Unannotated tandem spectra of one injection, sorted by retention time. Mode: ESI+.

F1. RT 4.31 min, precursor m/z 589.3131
strong (>30%): 589.3116
medium (5-30%): 586.3049 586.8032
weak (<5%): 133.0854 587.3058 89.0603 261.1320 177.1121 587.8073 393.2078 564.2931 305.1577 349.1852 437.2431 481.2599 217.1054 87.0450 155.0726

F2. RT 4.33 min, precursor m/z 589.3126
strong (>30%): 589.3117
medium (5-30%): 586.3029 586.8044
weak (<5%): 587.3067 89.0604 133.0859 349.1866 587.8058 393.2111 437.2361 261.1294 305.1573 481.2598 564.2882 564.7905 177.1119 217.1058 155.0712

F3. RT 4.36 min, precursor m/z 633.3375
strong (>30%): 633.3377
medium (5-30%): 343.1664 630.3299 329.1490 630.8309
weak (<5%): 344.1692 631.3321 133.0864 437.2371 510.2238 305.1596 467.2400 393.2108 631.8307 481.2625 89.0605 330.1511 466.2362

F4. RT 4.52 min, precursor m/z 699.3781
strong (>30%): 699.3768
medium (5-30%): 696.3690 696.8717
weak (<5%): 697.3699 133.0867 437.2356 89.0607 343.1644 697.8739 481.2642 349.1831 525.2817 305.1581 177.1127 393.2166 365.1466 377.1358 375.1905

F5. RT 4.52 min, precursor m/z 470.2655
strong (>30%): 345.1816 470.2649
medium (5-30%): 346.1846 344.1745 166.0867
weak (<5%): 126.0916 285.1595 180.1020 347.1884 468.3039 156.0768 194.0822 110.0715 83.0869 303.1711 178.0864 272.1550 467.2603

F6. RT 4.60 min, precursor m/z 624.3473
strong (>30%): 622.0289
medium (5-30%): 466.2346 467.2402 540.0065 468.2482 591.3173
weak (<5%): 477.9898 558.0184 393.9726 475.9943 592.3197 343.1667 344.1736 455.9888 469.2527 415.9737 413.9777 541.0112

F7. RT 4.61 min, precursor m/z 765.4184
strong (>30%): 765.4169
medium (5-30%): 762.4075 762.9050
weak (<5%): 133.0869 89.0614 525.2840 481.2644 177.1143 437.2301 303.1359 763.4043 308.1222 613.3534 131.0722 433.1954 393.2100 279.0964 303.1675

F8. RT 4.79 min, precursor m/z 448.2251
strong (>30%): 324.1476 309.1248
medium (5-30%): 325.1506 179.0945 146.0595 293.1305 166.0864 110.0728 310.1271 448.2209 294.1352 404.2922 445.2559 430.3293 180.0999 326.1564 156.0758
weak (<5%): 323.1376

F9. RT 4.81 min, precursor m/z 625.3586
strong (>30%): 622.0285
medium (5-30%): 623.0322 468.2492 466.2344 593.3329 540.0057 344.1734 467.2385 469.2529
weak (<5%): 594.3369 477.9886 591.3184 558.0160 301.1560 343.1664 373.1759 475.9941 393.9717

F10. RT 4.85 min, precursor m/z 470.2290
strong (>30%): 345.1455
medium (5-30%): 346.1488 467.2399
weak (<5%): 180.1025 299.1385 300.1422 347.1462 468.2469 317.1433 124.0796 327.1365 281.1279 171.1162 468.3026 141.0639 267.1157 467.2985 159.1168

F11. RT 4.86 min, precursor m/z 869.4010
strong (>30%): 869.4003 867.3862
medium (5-30%): 305.0710 746.3222 682.3583 684.3739 748.3354 558.2832 619.2334 744.3088 747.3268 620.2356 683.3622 559.2865 680.3463 728.3113 577.2200 556.2704

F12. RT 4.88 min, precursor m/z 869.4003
strong (>30%): 869.3990 593.3326 867.3888 468.2491 305.0709
medium (5-30%): 746.3209 682.3605 594.3371 469.2592 619.2347 684.3749 591.3198 558.2867 344.1746 466.2320 683.3605 467.2425 557.2750

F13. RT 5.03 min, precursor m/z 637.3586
strong (>30%): 468.2504 466.2338 333.1812 467.2393 593.3325 209.1054
medium (5-30%): 344.1746 301.1553 210.1134 591.3165 469.2502 594.3362 331.1630 343.1642 335.1970 387.1946 303.1709 592.3237

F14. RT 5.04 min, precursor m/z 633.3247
strong (>30%): 329.1486 331.1624 325.1521 202.0842 466.2334
medium (5-30%): 631.3068 204.0626 330.1532 467.2376 633.3254 387.1932 326.1551 332.1630 468.2471 344.1729 316.1275 465.2259 203.0873

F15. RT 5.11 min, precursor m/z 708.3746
strong (>30%): 458.2083 706.3597 708.3754 459.2137
medium (5-30%): 584.2996 460.2166 585.3055 582.2827 511.2697 583.2902 524.2784
weak (<5%): 525.2830 398.1888 399.1908 386.1878 512.2797 586.3109 293.1299

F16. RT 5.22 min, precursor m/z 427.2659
strong (>30%): 427.2652
medium (5-30%): 355.2635 425.2473 356.2747 335.2144 157.1025
weak (<5%): 193.1205 221.1539 123.0804 135.1187 408.2885 199.1542 105.0705 353.2455 145.1030 131.0845 96.0788 211.0967

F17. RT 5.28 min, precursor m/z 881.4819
strong (>30%): 881.4808 633.3286 879.4672
medium (5-30%): 631.3119 634.3333 632.3182 759.4102 508.2409 435.1549
weak (<5%): 756.3959 635.3422 755.3932 758.4236 589.2981 757.4023 592.3315 760.4312 593.3259

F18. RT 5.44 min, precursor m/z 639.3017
strong (>30%): 301.1558 429.1667 431.1809 516.2335 329.1491
medium (5-30%): 639.2998 430.1677 432.1845 222.1126 413.1687 302.1571 517.2352 180.1021 209.1270 291.1708 303.1352 637.3677 166.0852

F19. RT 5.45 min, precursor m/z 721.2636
strong (>30%): 589.2169 437.1719 590.2231
medium (5-30%): 438.1749 299.1404 571.2150 418.2145 301.1570 294.1363 449.1679 419.1657 180.1052 306.1374 126.0923 591.2215 596.2966 343.1630 300.1439

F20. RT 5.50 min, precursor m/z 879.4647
strong (>30%): 879.4658 877.4473 629.2969
medium (5-30%): 755.3911 682.3584 630.3007 756.3890 638.3698 557.2749 753.3680 631.3049 754.3790 639.3729
weak (<5%): 465.2269 513.2797 466.2324 757.3875 632.3123

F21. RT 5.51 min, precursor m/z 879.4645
strong (>30%): 879.4653 877.4471 629.2968
medium (5-30%): 630.3035 756.3950 755.3884 753.3734 631.3065 754.3832 638.3669 513.2911 557.2698 682.3712
weak (<5%): 587.1941 680.3431 757.4028 467.2325 591.3157

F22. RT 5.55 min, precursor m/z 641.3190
strong (>30%): 516.2332 301.1562 429.1660 517.2380
medium (5-30%): 431.1814 430.1702 303.1362 329.1502 413.1754 498.2212 432.1824 641.3185 302.1633 518.2380 126.0905 257.1300
weak (<5%): 124.0772 328.1453

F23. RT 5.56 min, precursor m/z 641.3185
strong (>30%): 516.2350 301.1548 429.1671 431.1822
medium (5-30%): 517.2368 302.1602 430.1697 303.1346 329.1478 401.1754 432.1801 289.1547 371.1620 413.1658 126.0906 288.1451 166.0840 639.3742

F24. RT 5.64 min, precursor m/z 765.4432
strong (>30%): 332.1862 348.1811 301.1553 303.1713 622.3503 455.2560 350.1965
medium (5-30%): 473.2649 623.3523 333.1904 320.1855 349.1856 495.2512 638.3423 299.1400 620.3334 304.1734 302.1569

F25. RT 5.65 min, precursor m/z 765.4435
strong (>30%): 332.1853 348.1815 301.1555 303.1702 350.1970
medium (5-30%): 622.3483 455.2545 320.1863 495.2489 623.3519 333.1886 638.3413 473.2638 349.1845 475.2777 299.1418 302.1586 620.3333

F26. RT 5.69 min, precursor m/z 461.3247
strong (>30%): 461.3235
medium (5-30%): 287.1402
weak (<5%): 459.2361 119.0859 391.2632 171.1193 253.1986 459.2837 409.2734 178.0826 133.1022 270.1927 305.1451 219.1405 151.0761 123.0401 81.0693 437.1985

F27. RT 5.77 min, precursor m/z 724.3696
strong (>30%): 599.2855 600.2914
medium (5-30%): 597.2708 601.2988 474.2077 724.3704 472.1871 598.2737 541.2805 602.3068 475.2103
weak (<5%): 581.2761 416.2019 722.3462 476.2187 400.1697 417.2022 721.4478

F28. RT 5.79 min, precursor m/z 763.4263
strong (>30%): 332.1861 301.1551 303.1711 511.2429 636.3273 620.3322 638.3428 495.2502 348.1815 350.1951 637.3292 622.3462
medium (5-30%): 618.3202 320.1878 639.3533 513.2596 455.2570 621.3339

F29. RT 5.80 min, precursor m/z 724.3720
strong (>30%): 599.2858 600.2901
medium (5-30%): 601.2944 474.2050 724.3745
weak (<5%): 541.2831 475.2043 434.2030 581.2781 597.2764 721.3167 180.1020 141.0679 721.4728 539.2615 472.1776 416.1988 458.2077

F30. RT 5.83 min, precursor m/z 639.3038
strong (>30%): 301.1551 429.1652 431.1823 637.2853
medium (5-30%): 302.1604 516.2324 639.3000 430.1689 517.2371 303.1361 432.1877 329.1500 413.1730 192.1025 371.1593 401.1706 257.1286 328.1423

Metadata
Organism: Homo sapiens
Acquired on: maXis
Study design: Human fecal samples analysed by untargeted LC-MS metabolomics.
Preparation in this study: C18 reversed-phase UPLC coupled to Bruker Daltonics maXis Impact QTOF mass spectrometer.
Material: feces
Method: C18 reversed-phase UPLC, Bruker maXis Impact QTOF
Study: ONR - Human- QTOF
MassIVE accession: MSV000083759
